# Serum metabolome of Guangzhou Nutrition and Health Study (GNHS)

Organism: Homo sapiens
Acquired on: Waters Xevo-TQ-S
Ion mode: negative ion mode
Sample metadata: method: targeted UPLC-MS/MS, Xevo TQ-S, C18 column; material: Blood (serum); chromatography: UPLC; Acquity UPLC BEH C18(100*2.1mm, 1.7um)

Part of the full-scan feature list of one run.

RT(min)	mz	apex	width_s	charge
1.16	209.000	8.3e6	1	-
1.16	211.000	2.6e6	1	-
1.21	179.900	4.9e4	3	-
1.26	209.000	6.3e5	5	-
1.29	211.000	1.8e5	4	-
1.34	179.900	3.4e4	2	-
1.39	299.000	3.6e3	3	-
1.41	251.000	6.9e3	2	-
1.47	179.900	3.8e4	2	-
1.48	209.000	4.9e3	1	-
1.52	179.900	6.2e4	1	-
1.52	251.000	5.6e4	3	-
1.61	209.000	1.4e4	1	-
1.61	299.000	5.5e4	4	-
1.63	179.900	4.7e4	2	-
1.72	330.000	4.2e3	1	-
1.75	209.000	2.5e4	1	-
1.79	209.000	1.9e4	1	-
1.84	330.000	7.2e4	7	-
1.85	209.000	6.4e3	2	-
